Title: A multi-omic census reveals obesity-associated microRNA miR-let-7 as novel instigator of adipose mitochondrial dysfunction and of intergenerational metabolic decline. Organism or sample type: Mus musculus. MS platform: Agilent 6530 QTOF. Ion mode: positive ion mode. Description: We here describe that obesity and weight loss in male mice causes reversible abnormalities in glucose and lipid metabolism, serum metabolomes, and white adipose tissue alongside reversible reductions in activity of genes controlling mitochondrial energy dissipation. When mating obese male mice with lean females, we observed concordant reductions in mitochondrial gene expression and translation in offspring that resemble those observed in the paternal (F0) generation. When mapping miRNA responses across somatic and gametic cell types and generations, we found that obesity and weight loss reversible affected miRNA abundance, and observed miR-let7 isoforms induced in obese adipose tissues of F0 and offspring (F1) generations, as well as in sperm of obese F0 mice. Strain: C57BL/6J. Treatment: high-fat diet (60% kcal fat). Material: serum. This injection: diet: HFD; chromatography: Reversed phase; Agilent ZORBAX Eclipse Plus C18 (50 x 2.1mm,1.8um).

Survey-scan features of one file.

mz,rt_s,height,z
979.946,241,9.3e3,2
495.159,241,7.7e3,-
170.060,241,5.3e3,-
205.098,242,1.5e6,1
188.071,242,5.6e5,1
473.176,242,7.8e4,1
451.195,242,4.9e4,1
409.188,242,3.4e4,1
146.060,242,2.8e4,1
159.092,242,2.2e4,-
132.082,242,1.6e4,-
144.080,242,1.4e4,1
143.072,242,1.1e4,-
489.150,242,9.2e3,1
898.921,242,2.6e5,2
925.878,242,7.6e3,2
599.617,243,2.5e5,3
909.910,243,1.6e4,2
289.090,243,6.6e3,-
450.217,243,4.3e3,-
617.589,243,5.8e3,3
606.940,243,5.1e3,3
607.604,243,4.8e3,3
463.695,243,4.4e3,-
463.443,243,4.4e3,2
914.507,244,5.6e3,1
457.757,244,8.2e3,2
914.501,244,5.6e3,1
487.154,244,5.0e3,1
465.175,244,4.4e3,-
565.933,244,1.0e4,3
848.395,244,5.6e3,2
261.145,245,6.4e4,1
390.175,245,4.8e3,-
344.212,245,5.1e3,-
849.345,246,3.1e4,2
889.321,246,2.1e4,2
900.315,246,1.4e4,2
611.191,246,4.7e3,3
850.842,246,4.5e3,-
367.150,246,1.2e4,-
495.220,247,4.6e4,1
517.202,247,4.1e4,1
539.184,247,4.8e3,1
300.203,247,2.4e5,1
305.158,247,2.4e5,1
283.176,247,1.1e5,1
321.131,247,1.8e4,1
318.169,247,1.6e4,3
476.749,247,9.5e3,2
196.098,248,5.5e3,-
319.137,249,1.8e5,1
314.182,249,1.2e5,1
297.155,249,3.8e4,1
341.118,249,1.8e4,1
335.110,249,1.6e4,1
289.127,249,9.5e3,-
407.160,249,4.6e3,-
284.172,249,4.4e3,-
561.228,251,4.5e4,1
539.246,251,4.4e4,1
295.129,251,2.0e4,1
556.272,251,1.7e4,1
231.121,251,5.7e3,-
583.211,251,5.3e3,-
158.082,251,4.6e3,-
232.095,253,1.5e4,1
344.229,253,2.3e5,1
349.184,253,1.0e5,1
327.202,253,4.0e4,1
365.157,253,1.4e4,1
210.113,253,1.3e4,1
192.071,253,4.4e3,-
901.895,253,1.2e4,2
318.200,253,1.1e4,-
114.090,253,4.5e3,1
246.171,254,1.2e4,1
712.834,254,4.3e3,2
565.555,254,4.6e3,3
820.871,255,2.8e5,2
831.860,255,2.5e4,2
547.582,255,1.4e4,3
476.272,255,1.2e4,1
605.255,255,2.9e4,1
600.299,255,1.3e4,1
771.294,255,4.9e4,2
583.274,255,1.5e4,1
782.287,255,9.5e3,2
811.273,255,5.3e3,2
634.341,255,5.3e3,1
823.254,255,5.2e3,2
363.163,256,9.6e4,1
358.208,256,9.4e4,1
341.181,256,1.4e4,1
729.369,256,1.0e4,2
379.137,256,9.2e3,1
838.232,256,7.8e3,2
160.097,256,8.3e3,-
118.087,256,4.7e3,-
246.171,257,1.6e4,-
333.152,257,6.0e3,-
328.197,257,5.9e3,-
770.344,257,9.6e3,2
317.122,257,6.9e3,-
130.159,257,1.8e4,1
276.127,257,1.0e4,1
577.765,257,1.0e4,2
217.098,258,1.9e4,1
394.211,258,7.3e3,1
388.255,259,1.1e5,1
393.209,259,4.2e4,1
649.281,259,1.6e4,1
627.298,259,1.3e4,1
644.324,259,1.3e4,1
371.227,259,1.1e4,-
409.185,259,6.2e3,-
325.145,259,4.8e3,2
141.959,259,6.0e3,-
270.192,260,1.0e4,-
275.146,260,9.5e3,-
334.141,261,6.1e3,-
402.234,261,8.2e4,1
407.189,261,4.6e4,1
260.090,261,2.6e4,1
220.097,261,1.8e4,1
429.171,261,1.1e4,-
497.190,261,9.4e3,1
423.163,261,8.0e3,1
385.207,261,7.2e3,1
688.351,262,6.7e3,1
336.167,262,5.1e3,2
347.158,262,8.3e3,2
693.307,262,7.2e3,1
671.324,262,5.0e3,1
372.223,262,7.2e3,-
377.178,262,4.8e3,-
166.087,263,1.0e4,-
432.281,263,5.7e4,1
437.236,263,2.0e4,1
308.033,263,1.6e4,1
330.015,263,1.0e4,-
160.097,263,8.8e3,1
226.144,263,4.6e3,-
361.148,264,6.7e3,1
160.132,264,1.2e4,1
122.060,264,4.6e4,1
369.172,265,6.6e3,2
802.904,265,1.8e4,2
366.694,265,6.0e3,2
535.605,265,4.8e3,3
473.195,265,4.9e3,1
446.260,266,3.9e4,1
451.215,266,1.9e4,1
275.102,266,7.7e3,-
149.025,266,5.7e3,-
314.217,266,6.8e3,-
476.307,267,2.7e4,1
481.262,267,8.3e3,-
416.249,267,6.3e3,-
388.706,267,5.4e3,-
391.184,267,4.9e3,2
215.126,268,5.6e4,1
193.144,268,1.8e4,1
400.219,269,4.4e3,1
490.286,269,2.0e4,1
495.241,269,1.1e4,1
279.170,270,5.4e3,1
520.333,270,1.4e4,1
525.286,270,5.0e3,1
89.508,271,5.9e3,-
298.162,272,4.7e3,-
534.311,273,9.1e3,1
539.268,273,4.6e3,1
564.360,273,8.5e3,1
977.496,273,7.4e3,2
977.245,273,5.8e3,2
176.038,274,7.5e3,-
905.626,274,4.6e3,-
754.525,274,7.9e3,3
905.226,274,6.9e3,-
905.427,274,6.4e3,-
905.031,274,5.4e3,-
210.111,275,1.3e4,1
754.357,275,6.3e3,3
224.039,275,5.3e3,-
271.116,275,5.4e3,1
608.384,276,6.1e3,1
263.069,277,9.5e4,1
285.050,277,2.5e4,-
525.128,277,1.2e4,1
547.110,277,4.4e3,1
941.458,279,4.7e3,2
427.199,280,7.0e3,-
260.186,280,2.5e4,1
194.082,281,2.5e4,1
137.132,281,4.6e3,1
174.113,282,9.3e3,1
226.144,283,1.7e4,1
266.137,283,1.1e4,-
474.287,283,6.8e3,2
